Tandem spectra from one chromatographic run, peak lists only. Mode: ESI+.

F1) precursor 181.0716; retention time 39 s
[181.0738,100]
[143.0469,12]
[113.9642,11]
[115.9988,10]
[131.9750,10]
[137.0591,8]
[151.0784,8]
[176.9800,8]
[135.0769,7]
[178.0648,7]

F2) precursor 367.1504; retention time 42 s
[365.1376,100]
[367.1470,22]
[247.1132,10]
[233.0842,8]
[157.0780,6]
[230.0797,6]
[130.0678,4]
[205.0958,4]
[218.7977,3]
[365.0620,3]

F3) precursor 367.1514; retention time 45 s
[365.1355,100]
[367.1462,15]
[230.0751,9]
[332.1120,8]
[247.1126,7]
[144.0847,6]
[152.0494,5]
[207.0764,5]
[319.1031,5]
[171.0854,4]

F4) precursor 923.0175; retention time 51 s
[923.0109,100]
[789.9926,43]
[677.9765,34]
[565.9612,22]
[247.9347,16]
[321.9296,11]
[790.9958,7]
[657.9623,7]
[245.9347,6]
[229.9207,6]

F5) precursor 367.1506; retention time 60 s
[365.1357,100]
[367.1473,25]
[183.0945,11]
[230.0819,11]
[212.0723,9]
[247.1103,7]
[156.0829,7]
[144.0818,7]
[248.1169,6]
[332.1050,6]

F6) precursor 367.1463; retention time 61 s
[365.1339,100]
[367.1503,22]
[247.1057,9]
[145.0830,7]
[230.0836,6]
[332.1165,5]
[228.0639,5]
[144.0825,5]
[126.0953,5]
[293.1166,5]

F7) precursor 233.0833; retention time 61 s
[105.0327,100]
[160.9934,81]
[200.0337,55]
[213.9168,55]
[205.9419,53]
[215.0877,53]
[220.9883,51]
[172.0977,49]
[223.0858,49]
[215.0238,40]

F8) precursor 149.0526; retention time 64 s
[105.0335,100]
[123.0452,11]
[130.9647,9]
[114.0438,9]
[135.1082,8]
[132.0051,6]

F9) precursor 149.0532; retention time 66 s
[105.0340,100]
[132.0026,24]
[117.0351,23]
[122.0191,23]
[116.0513,22]
[130.0623,16]

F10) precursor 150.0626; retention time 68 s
[150.0598,100]
[105.0318,98]
[127.0619,28]
[97.9884,27]
[116.9737,22]
[91.0545,20]
[95.0452,20]
[115.0180,17]
[132.0047,17]
[77.0401,16]

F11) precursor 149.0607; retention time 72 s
[149.0594,100]
[105.0337,12]
[132.0047,3]
[126.9971,2]
[121.0362,1]
[94.0619,1]
[130.0107,1]
[130.9681,1]

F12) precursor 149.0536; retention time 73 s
[105.0341,100]
[106.0398,10]
[120.0829,10]

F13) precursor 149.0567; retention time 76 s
[149.0593,100]
[105.0360,16]
[99.0043,2]
[130.0103,2]
[77.0360,2]
[131.0861,1]
[133.0818,1]
[112.9757,1]
[124.0459,1]

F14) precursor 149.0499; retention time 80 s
[105.0344,100]
[132.0056,30]
[123.0719,16]
[145.0335,14]
[116.9954,11]
[140.0037,11]
[134.0094,10]
[130.0047,9]
[78.9961,9]

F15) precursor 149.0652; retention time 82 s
[105.0331,100]
[132.0095,14]
[122.0213,5]
[134.0856,4]

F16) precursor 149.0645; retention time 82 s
[105.0347,100]
[135.1076,37]
[84.9639,28]
[88.0141,18]
[132.0009,18]
[121.0662,17]
[137.0468,15]
[136.9481,14]

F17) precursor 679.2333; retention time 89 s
[365.1374,100]
[337.1032,62]
[366.1383,21]
[338.1097,8]
[515.0233,5]
[630.1545,5]
[494.5442,5]
[333.9619,4]
[139.0501,4]
[369.0606,4]

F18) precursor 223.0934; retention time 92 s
[223.0954,100]
[205.0847,8]
[157.0338,7]
[113.0591,5]
[170.0486,5]
[207.1487,4]
[161.0947,3]
[87.0458,3]
[163.0308,3]
[173.0813,3]

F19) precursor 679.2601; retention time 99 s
[365.1371,100]
[337.1063,54]
[366.1410,23]
[338.1106,13]
[365.0695,12]
[339.1159,7]
[337.0520,6]
[298.0537,6]
[366.0990,6]
[381.0486,5]

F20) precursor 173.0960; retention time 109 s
[173.0927,100]
[160.0582,18]
[150.0134,16]
[115.0561,15]
[163.0652,14]
[149.9449,11]
[157.0623,11]
[132.0029,10]
[151.0509,10]
[159.0768,10]

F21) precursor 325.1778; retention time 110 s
[325.1736,100]
[207.1171,25]
[101.0648,15]
[299.0508,11]
[148.0782,10]
[123.0586,9]
[318.9012,8]
[254.9007,8]
[203.0115,7]
[115.9638,7]

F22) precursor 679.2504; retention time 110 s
[365.1359,100]
[337.1046,59]
[366.1440,32]
[338.1076,15]
[239.0034,5]
[137.0555,5]
[215.0306,5]
[493.0615,5]
[346.1215,4]
[199.0355,4]

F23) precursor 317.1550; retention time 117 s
[149.0598,100]
[317.1575,15]
[150.0613,11]
[105.0330,7]
[259.1176,7]
[102.0928,7]
[188.1265,3]
[123.1172,2]
[167.0688,2]
[134.0632,2]

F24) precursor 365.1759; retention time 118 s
[365.1802,100]
[363.1600,30]
[347.1714,25]
[300.8912,25]
[332.9463,18]
[84.0820,17]
[208.0885,16]
[363.0508,16]
[253.1659,15]
[219.0691,15]

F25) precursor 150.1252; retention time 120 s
[150.1268,100]
[105.0335,67]
[132.0060,18]
[135.1031,10]
[106.0350,6]
[123.0766,6]

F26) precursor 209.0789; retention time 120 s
[209.0807,100]
[184.9731,15]
[149.0602,15]
[105.0369,15]
[194.0415,12]
[205.0168,11]
[115.0562,10]
[91.0513,10]
[178.1236,9]
[175.9578,8]

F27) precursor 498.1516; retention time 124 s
[185.0802,100]
[498.1525,26]
[153.0544,12]
[209.0799,10]
[186.0817,8]
[317.1300,8]
[154.0648,8]
[133.0510,7]
[227.0911,7]
[281.0946,7]

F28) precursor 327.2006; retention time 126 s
[327.1975,100]
[89.0606,67]
[133.0847,39]
[177.1141,28]
[239.1405,16]
[325.1678,12]
[172.9497,11]
[309.1870,11]
[283.1787,10]
[240.1513,9]

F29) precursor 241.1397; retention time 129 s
[241.1423,100]
[159.0417,17]
[157.0167,11]
[231.0599,8]
[234.2864,8]
[85.0314,8]
[209.0990,7]
[112.0790,7]
[138.0368,6]
[121.0846,6]

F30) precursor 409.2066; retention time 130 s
[409.2053,100]
[391.1988,39]
[105.0349,12]
[300.8070,10]
[167.0698,9]
[260.1525,9]
[157.0591,9]
[134.0413,9]
[99.0487,8]
[127.0403,8]

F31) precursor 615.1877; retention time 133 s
[337.1041,100]
[338.1051,15]
[301.0721,12]
[302.0786,2]
[454.1281,2]
[339.0837,2]
[339.1090,2]
[339.1668,2]
[215.0198,1]
[463.1413,1]

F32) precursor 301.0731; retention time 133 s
[301.0767,100]
[299.1989,13]
[111.0429,8]
[294.0488,8]
[151.0520,7]
[163.0558,7]
[214.0493,7]
[201.0727,7]
[267.1096,7]
[128.0722,6]

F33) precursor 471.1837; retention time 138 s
[471.1832,100]
[234.0843,7]
[440.1583,5]
[221.1059,4]
[469.2356,4]
[441.2579,4]
[147.0434,4]
[146.0556,4]
[133.0296,3]
[318.0521,3]

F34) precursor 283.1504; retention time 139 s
[283.1529,100]
[172.0705,10]
[265.1267,8]
[281.1421,7]
[262.0854,6]
[267.1118,6]
[133.0245,5]
[190.0381,5]
[218.0361,5]
[178.9972,5]

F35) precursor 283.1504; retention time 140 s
[283.1504,100]
[144.0681,15]
[237.0741,11]
[172.0630,11]
[265.1447,10]
[247.1792,8]
[266.1395,7]
[239.1410,7]
[128.0733,6]
[150.0579,6]

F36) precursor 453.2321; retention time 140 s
[453.2294,100]
[435.2188,20]
[451.2177,16]
[300.1122,8]
[405.0623,8]
[245.0618,8]
[436.2257,8]
[265.0802,7]
[283.0808,7]
[370.1226,6]

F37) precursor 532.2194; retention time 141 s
[532.2186,100]
[473.1450,98]
[275.0911,26]
[475.1550,19]
[474.1594,12]
[302.9834,12]
[457.1168,11]
[253.9577,11]
[372.9891,11]
[385.1673,11]

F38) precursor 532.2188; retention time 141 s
[532.2168,100]
[473.1467,79]
[474.1523,25]
[231.0672,13]
[275.0898,12]
[297.1140,9]
[357.1344,7]
[337.0748,7]
[280.0767,6]
[327.1117,6]

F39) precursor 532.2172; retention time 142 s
[532.2191,100]
[473.1456,76]
[474.1462,50]
[275.0896,14]
[231.0652,13]
[326.1130,11]
[283.1518,11]
[355.1353,8]
[181.0564,8]
[297.1138,8]

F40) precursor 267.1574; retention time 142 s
[267.1608,100]
[215.0239,15]
[245.0690,13]
[213.0309,13]
[260.0991,12]
[118.0810,11]
[183.1068,11]
[207.0887,10]
[242.0870,10]
[263.0036,10]

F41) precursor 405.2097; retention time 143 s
[405.2096,100]
[347.1682,52]
[257.1323,11]
[387.1944,11]
[129.0225,10]
[149.0377,10]
[347.1303,10]
[345.0913,9]
[270.1289,9]
[131.0405,9]

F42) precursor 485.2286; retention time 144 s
[423.2229,100]
[483.1741,37]
[485.2278,32]
[257.1624,23]
[316.1735,23]
[425.2368,22]
[483.2493,16]
[271.1823,14]
[289.1259,12]
[424.2209,12]

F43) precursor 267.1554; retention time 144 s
[267.1579,100]
[209.1124,10]
[248.1258,9]
[250.1779,9]
[253.1210,9]
[108.0432,8]
[210.0410,8]
[191.1153,7]
[187.0330,7]
[233.1205,6]

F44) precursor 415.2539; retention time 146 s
[415.2580,100]
[133.0855,89]
[177.1095,55]
[89.0608,46]
[221.1346,17]
[371.2254,15]
[327.2051,14]
[309.1926,12]
[265.1631,11]
[368.1563,11]

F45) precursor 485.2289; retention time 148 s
[423.2269,100]
[467.2209,29]
[485.2256,28]
[424.2343,22]
[253.1448,21]
[295.1542,16]
[180.1008,15]
[349.1904,14]
[294.1475,14]
[350.1901,12]

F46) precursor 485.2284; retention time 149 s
[423.2318,100]
[485.2280,33]
[467.2151,27]
[424.2328,16]
[468.2160,15]
[253.1394,15]
[295.1541,14]
[350.1955,13]
[387.1412,10]
[329.1794,10]

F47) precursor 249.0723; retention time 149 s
[249.0702,100]
[171.0828,6]
[215.0112,5]
[79.0566,4]
[212.1473,4]
[233.0694,4]
[183.9158,4]
[231.1625,4]
[207.0518,4]
[186.0497,4]

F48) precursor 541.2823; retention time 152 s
[541.2830,100]
[523.2783,13]
[267.1581,12]
[497.2301,10]
[295.1518,9]
[337.1035,8]
[507.9945,7]
[167.0701,7]
[507.4996,6]
[525.2141,6]

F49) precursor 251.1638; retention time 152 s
[251.1673,100]
[209.1144,23]
[205.1588,17]
[239.0222,15]
[233.1531,14]
[148.0182,14]
[133.0995,13]
[145.1028,11]
[191.0669,11]
[143.1014,11]

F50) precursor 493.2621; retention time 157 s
[493.2582,100]
[435.2176,43]
[249.0748,18]
[436.2303,15]
[267.1448,14]
[337.1086,12]
[181.0512,11]
[490.2602,10]
[347.1115,9]
[212.0575,9]

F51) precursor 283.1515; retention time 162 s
[123.0417,100]
[283.1524,79]
[225.1076,27]
[124.0479,22]
[181.0482,19]
[266.1476,14]
[281.1437,14]
[112.0857,13]
[178.9957,13]
[218.1560,11]

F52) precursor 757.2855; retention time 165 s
[337.1068,100]
[338.1096,31]
[249.1094,13]
[341.1965,12]
[463.1398,10]
[242.0872,9]
[479.1117,9]
[181.0481,9]
[339.1861,9]
[639.7898,9]

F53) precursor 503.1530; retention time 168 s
[503.1526,100]
[181.0501,14]
[89.0617,8]
[123.0427,7]
[268.1700,7]
[301.1170,7]
[324.1628,6]
[377.1237,5]
[316.1185,5]
[318.1885,5]

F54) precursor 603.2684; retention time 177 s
[415.1633,100]
[263.0807,51]
[245.0704,39]
[416.1684,25]
[227.0586,18]
[433.1700,9]
[264.0846,6]
[209.0473,5]
[246.0726,5]
[181.0491,3]

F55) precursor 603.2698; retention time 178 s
[415.1645,100]
[263.0809,32]
[337.1011,26]
[416.1645,23]
[245.0677,20]
[338.1109,15]
[233.0942,11]
[267.1624,10]
[589.1733,10]
[285.1372,9]

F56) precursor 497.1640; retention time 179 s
[497.1640,100]
[181.0453,12]
[357.1165,10]
[395.1935,10]
[211.1680,9]
[177.0580,7]
[495.2699,7]
[494.2786,7]
[343.1026,7]
[367.1142,7]

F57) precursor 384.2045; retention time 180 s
[384.2036,100]
[89.0615,13]
[381.6980,12]
[133.0872,7]
[144.0795,7]
[283.1277,4]
[382.1941,4]
[166.0826,3]
[373.1602,3]
[134.0881,3]

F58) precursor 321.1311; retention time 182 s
[321.1294,100]
[304.1193,15]
[303.1314,10]
[305.1182,5]
[130.0636,4]
[319.1421,4]
[285.1517,3]
[258.1127,3]
[126.0908,3]
[135.0720,3]

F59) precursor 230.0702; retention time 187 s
[230.0703,100]
[105.0339,68]
[215.0225,42]
[197.0121,24]
[149.0596,24]
[150.0632,22]
[179.0013,15]
[106.0374,10]
[181.0375,8]
[160.9901,8]

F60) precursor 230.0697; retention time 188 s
[230.0703,100]
[105.0331,73]
[215.0220,38]
[197.0122,28]
[149.0588,21]
[150.0624,20]
[179.0006,12]
[207.0532,8]
[163.0271,7]
[160.9916,7]

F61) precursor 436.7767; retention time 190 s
[177.1150,100]
[89.0617,93]
[133.0845,67]
[428.2637,42]
[80.0555,30]
[435.2277,29]
[221.1400,28]
[283.0269,26]
[210.1085,25]
[265.1529,21]

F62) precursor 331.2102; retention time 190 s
[331.2096,100]
[149.0598,48]
[329.1916,13]
[105.0345,5]
[230.0660,4]
[83.0875,4]
[150.0634,2]
[329.1485,2]
[217.0811,2]
[232.0165,2]

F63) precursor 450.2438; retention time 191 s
[450.2431,100]
[447.7249,19]
[89.0599,16]
[447.2368,12]
[210.1169,10]
[227.1246,10]
[133.0876,9]
[439.2476,9]
[205.1314,9]
[291.0457,9]

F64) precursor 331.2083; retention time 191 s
[331.2082,100]
[149.0595,86]
[329.1995,15]
[105.0348,6]
[329.1546,6]
[230.0659,5]
[327.9413,4]
[204.0599,4]
[309.0750,4]
[81.0722,3]

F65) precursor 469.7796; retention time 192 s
[89.0613,100]
[133.0842,97]
[166.0890,71]
[254.1413,65]
[461.2665,59]
[177.1149,54]
[210.1191,49]
[461.7778,41]
[188.1036,39]
[450.2738,30]

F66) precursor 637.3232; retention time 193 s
[637.3240,100]
[344.1719,77]
[343.1657,40]
[345.1740,19]
[271.1444,12]
[469.2556,8]
[269.1265,7]
[512.2381,7]
[635.2680,6]
[470.2568,5]

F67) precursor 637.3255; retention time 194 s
[305.1498,100]
[287.1403,49]
[637.3268,43]
[344.1752,41]
[303.1329,25]
[343.1666,22]
[306.1560,16]
[573.2728,11]
[245.1279,9]
[140.0705,9]

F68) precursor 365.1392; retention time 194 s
[365.1360,100]
[233.0826,6]
[251.1223,5]
[363.2431,4]
[168.9221,3]
[178.1299,3]
[165.0817,3]
[275.1224,3]
[242.0324,3]
[313.1579,3]

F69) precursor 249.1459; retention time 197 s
[249.1436,100]
[129.0526,21]
[231.1449,18]
[95.9773,11]
[124.0857,11]
[144.9288,10]
[199.0884,10]
[218.1669,10]
[230.0377,9]
[81.0681,9]

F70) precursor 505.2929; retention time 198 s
[89.0607,100]
[133.0857,87]
[166.0916,48]
[188.1015,45]
[177.1120,42]
[210.1189,36]
[221.1430,32]
[232.1282,32]
[505.2896,24]
[144.0757,19]

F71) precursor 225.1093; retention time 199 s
[225.1100,100]
[209.1591,14]
[175.0682,12]
[184.0863,12]
[126.0925,11]
[121.0973,10]
[141.9679,10]
[179.1680,9]
[178.0341,9]
[190.9634,8]

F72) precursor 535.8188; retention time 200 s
[133.0851,100]
[276.1564,75]
[177.1131,59]
[527.3078,52]
[527.8101,50]
[525.3262,41]
[535.8195,35]
[89.0605,33]
[524.8286,29]
[188.1106,27]

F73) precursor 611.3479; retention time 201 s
[611.3453,100]
[593.3316,50]
[468.2475,32]
[344.1701,29]
[594.3269,26]
[343.1604,23]
[609.7081,13]
[245.0787,13]
[247.0875,13]
[212.0084,12]

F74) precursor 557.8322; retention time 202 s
[557.8357,100]
[89.0600,78]
[549.3211,58]
[133.0846,56]
[177.1130,44]
[549.8282,42]
[210.1159,41]
[546.8467,35]
[547.3466,34]
[232.1303,25]

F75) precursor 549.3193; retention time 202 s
[337.1049,100]
[89.0591,20]
[133.0852,18]
[177.1102,17]
[338.1068,13]
[233.0769,13]
[166.0905,9]
[221.1367,7]
[232.1307,7]
[144.0746,7]

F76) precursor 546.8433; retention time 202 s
[337.1059,100]
[133.0854,35]
[89.0599,31]
[233.0786,24]
[338.1082,22]
[177.1154,15]
[545.2859,10]
[144.0775,9]
[210.1169,6]
[243.1508,5]

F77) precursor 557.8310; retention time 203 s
[89.0606,100]
[549.3246,76]
[557.8345,65]
[133.0869,47]
[555.3441,46]
[232.1299,40]
[177.1144,39]
[210.1182,39]
[254.1440,37]
[538.3350,29]

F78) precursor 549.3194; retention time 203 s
[337.1040,100]
[233.0776,32]
[338.1055,22]
[89.0575,11]
[133.0853,10]
[210.1154,7]
[188.1017,7]
[166.0903,5]
[80.0555,4]
[254.1442,3]

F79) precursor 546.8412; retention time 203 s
[337.1049,100]
[233.0788,30]
[338.1096,27]
[89.0597,13]
[133.0857,12]
[177.1123,7]
[545.2814,6]
[166.0898,3]
[210.1148,3]
[254.1402,3]

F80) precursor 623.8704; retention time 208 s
[623.8717,100]
[593.3315,44]
[468.2500,41]
[615.3557,39]
[89.0598,32]
[301.1518,26]
[133.0846,25]
[612.8753,19]
[621.3971,18]
[615.8565,17]

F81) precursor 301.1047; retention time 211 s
[301.1064,100]
[156.0861,14]
[126.0918,14]
[282.1523,13]
[181.1345,10]
[292.1701,10]
[238.0716,9]
[132.0271,8]
[170.0880,8]
[268.1372,8]

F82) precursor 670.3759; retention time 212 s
[670.3764,100]
[668.4054,61]
[667.9062,39]
[89.0603,20]
[430.3319,19]
[668.3484,16]
[659.3782,15]
[659.8965,14]
[232.1238,11]
[161.0617,9]

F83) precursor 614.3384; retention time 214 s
[614.3390,100]
[534.3780,43]
[474.3612,36]
[281.2278,34]
[456.3507,33]
[554.3184,27]
[475.3621,17]
[317.2556,14]
[259.2165,14]
[337.1018,14]

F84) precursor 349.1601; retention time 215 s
[349.1629,100]
[347.1814,3]
[347.1271,3]
[175.1167,3]
[287.0982,3]
[112.0758,3]
[124.0706,3]
[293.0718,2]
[319.9091,2]
[117.0926,2]

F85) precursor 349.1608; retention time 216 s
[349.1603,100]
[216.0335,8]
[227.1113,7]
[233.0728,6]
[329.2207,4]
[188.0340,4]
[347.1873,4]
[129.0723,3]
[258.0350,3]
[261.1922,3]

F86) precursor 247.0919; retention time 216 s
[247.0950,100]
[186.1351,12]
[201.1257,8]
[199.9629,8]
[118.9223,7]
[224.9302,7]
[200.0205,6]
[170.0756,6]
[245.0500,6]
[156.0831,6]

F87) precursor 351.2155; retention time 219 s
[351.2123,100]
[349.1967,32]
[349.1553,11]
[245.1419,8]
[233.0769,8]
[341.6978,7]
[149.0587,6]
[130.9826,6]
[322.2212,6]
[211.1485,5]

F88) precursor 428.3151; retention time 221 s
[428.3187,100]
[128.0713,10]
[426.2869,7]
[227.1388,7]
[377.1528,6]
[141.0990,5]
[272.2193,5]
[333.2458,5]
[408.6971,5]
[213.1421,5]

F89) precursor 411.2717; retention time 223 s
[411.2705,100]
[409.2286,14]
[149.0563,9]
[409.2999,8]
[337.9471,8]
[297.1562,8]
[358.1324,7]
[117.0733,7]
[152.1467,7]
[267.1564,7]

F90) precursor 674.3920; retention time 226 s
[674.3914,100]
[549.3042,23]
[257.1291,11]
[424.2229,10]
[337.1094,9]
[365.1349,7]
[343.1703,6]
[363.2257,6]
[550.3145,5]
[423.2069,4]

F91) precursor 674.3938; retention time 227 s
[674.3940,100]
[424.2266,29]
[365.1317,24]
[257.1288,20]
[549.3157,17]
[186.1319,12]
[671.3505,11]
[423.2147,11]
[175.1106,10]
[191.0690,10]

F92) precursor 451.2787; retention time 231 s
[451.2787,100]
[157.0614,28]
[449.2452,25]
[111.0546,16]
[431.2134,8]
[149.0304,8]
[351.2070,8]
[431.3290,8]
[381.9405,7]
[329.0899,7]

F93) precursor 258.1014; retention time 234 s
[258.1012,100]
[164.0782,31]
[105.0338,30]
[215.0228,28]
[163.0756,23]
[197.0127,14]
[179.0014,12]
[106.0368,7]
[160.9920,6]
[209.0716,5]

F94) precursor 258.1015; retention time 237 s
[258.1014,100]
[215.0222,55]
[197.0112,33]
[163.0753,27]
[179.0015,24]
[105.0336,20]
[197.0835,19]
[164.0791,18]
[160.9903,13]
[240.1316,9]

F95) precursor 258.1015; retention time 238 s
[258.1006,100]
[215.0231,67]
[197.0124,40]
[197.0841,31]
[164.0807,26]
[179.0010,23]
[163.0753,22]
[105.0336,15]
[206.0879,13]
[117.0897,12]

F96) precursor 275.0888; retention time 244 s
[275.0878,100]
[157.0786,7]
[201.1138,6]
[174.1020,4]
[257.1832,4]
[135.1187,4]
[107.0485,4]
[86.0960,4]
[215.1644,4]
[181.1129,3]

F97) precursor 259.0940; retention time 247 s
[259.0941,100]
[137.0575,1]

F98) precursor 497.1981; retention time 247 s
[259.0941,100]
[261.1098,38]
[260.0967,14]
[497.2022,13]
[262.1116,6]
[437.1843,2]
[495.3374,2]
[495.2057,2]
[494.3433,2]
[430.0954,2]

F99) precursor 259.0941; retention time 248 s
[259.0938,100]
[259.0006,1]
[258.9131,1]

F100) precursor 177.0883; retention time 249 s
[177.0900,100]
[171.0321,12]
[81.0324,9]
[166.0536,8]
[113.9642,7]
[147.9899,7]
[137.0922,7]
[165.0796,7]
[105.0380,7]
[174.9900,6]

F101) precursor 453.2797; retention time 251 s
[453.2813,100]
[451.2716,8]
[351.2470,5]
[181.0829,4]
[145.1031,4]
[356.1671,3]
[191.1428,3]
[451.2299,3]
[375.2462,3]
[227.1256,3]

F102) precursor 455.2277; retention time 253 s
[453.2849,100]
[455.2281,65]
[351.2511,17]
[140.0660,11]
[393.2649,6]
[352.2534,6]
[375.2531,6]
[436.2711,6]
[194.0897,6]
[453.2061,5]

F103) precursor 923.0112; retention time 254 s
[923.0115,100]
[789.9866,51]
[677.9777,27]
[247.9339,18]
[565.9612,14]
[229.9256,12]
[433.9405,11]
[245.9384,8]
[321.9295,7]
[248.9171,7]

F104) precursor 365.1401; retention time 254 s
[365.1358,100]
[160.0750,11]
[363.2158,5]
[243.1031,5]
[363.1480,4]
[218.0788,4]
[161.1440,3]
[354.1893,3]
[312.0435,3]
[292.1967,3]

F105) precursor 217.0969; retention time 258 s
[217.0994,100]
[105.0330,12]
[184.0623,11]
[197.0046,11]
[133.9257,9]
[151.0029,7]
[177.0017,7]
[185.0477,7]
[177.0163,7]
[179.0011,6]

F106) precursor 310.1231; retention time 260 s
[166.9566,100]
[116.0170,31]
[118.0312,29]
[100.0219,21]
[310.1230,18]
[223.0229,16]
[184.9659,14]
[254.0628,11]
[120.0305,5]
[197.9985,4]

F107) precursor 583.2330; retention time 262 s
[583.2413,100]
[523.2100,22]
[463.1931,20]
[581.3654,14]
[580.3597,12]
[143.0826,10]
[403.1793,10]
[498.8449,9]
[412.2459,8]
[387.8425,8]

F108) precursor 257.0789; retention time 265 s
[257.0778,100]
[163.0739,40]
[105.0314,11]
[240.2743,11]
[164.0760,10]
[237.1147,10]
[133.0339,9]
[239.1265,9]
[227.1262,9]
[121.1071,9]

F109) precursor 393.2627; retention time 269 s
[393.2620,100]
[391.2156,15]
[391.2456,14]
[121.1016,14]
[145.1037,12]
[211.0535,12]
[85.0302,10]
[325.0976,10]
[364.1208,9]
[320.9822,9]

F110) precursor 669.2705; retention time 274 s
[669.2767,100]
[353.0967,43]
[337.1031,29]
[609.2522,28]
[549.2236,12]
[169.0998,10]
[610.2672,10]
[429.1878,7]
[489.2174,7]
[667.4106,6]

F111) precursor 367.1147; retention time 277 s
[365.1373,100]
[367.1165,21]
[365.2484,4]
[277.2058,3]
[271.7956,3]
[135.0435,3]
[365.2072,3]
[352.7305,2]
[261.1569,2]
[83.0886,2]

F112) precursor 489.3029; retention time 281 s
[489.3045,100]
[487.3020,32]
[191.1780,15]
[424.2719,14]
[222.0909,13]
[168.1024,12]
[307.2014,12]
[294.2127,11]
[406.3324,11]
[453.3382,11]

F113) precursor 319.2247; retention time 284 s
[319.2236,100]
[294.2597,7]
[161.0986,6]
[152.0672,6]
[145.1053,5]
[219.1247,5]
[151.0654,5]
[187.1200,4]
[209.1534,4]
[252.1847,4]

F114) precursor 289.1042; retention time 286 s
[289.1021,100]
[121.1017,24]
[151.1547,13]
[83.0825,12]
[269.1767,9]
[226.1401,8]
[231.0965,8]
[80.0616,8]
[226.2209,8]
[222.0614,7]

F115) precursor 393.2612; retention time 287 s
[393.2590,100]
[355.2612,18]
[327.2617,17]
[391.2413,12]
[373.2809,9]
[213.1657,8]
[161.1329,7]
[309.2493,7]
[391.2866,7]
[195.0929,7]

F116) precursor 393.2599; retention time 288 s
[393.2609,100]
[391.1671,12]
[149.0242,12]
[373.2672,11]
[327.2709,9]
[356.2615,8]
[355.2493,7]
[147.1131,7]
[328.2708,7]
[391.2507,7]

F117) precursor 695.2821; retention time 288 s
[695.2896,100]
[635.2682,25]
[575.2426,19]
[271.1620,17]
[455.2089,15]
[365.1400,13]
[185.1277,11]
[253.1538,11]
[636.2629,10]
[182.1059,9]

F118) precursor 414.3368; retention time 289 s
[414.3391,100]
[396.3292,5]
[271.2025,3]
[397.3241,3]
[161.1338,2]
[252.2381,2]
[201.1630,2]
[356.1453,2]
[114.0951,2]
[149.0555,2]

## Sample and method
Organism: Homo sapiens
Instrument: maXis
Material: feces
Study: Danone fermentation study
Keywords: fecal, fermentation, fermented foods
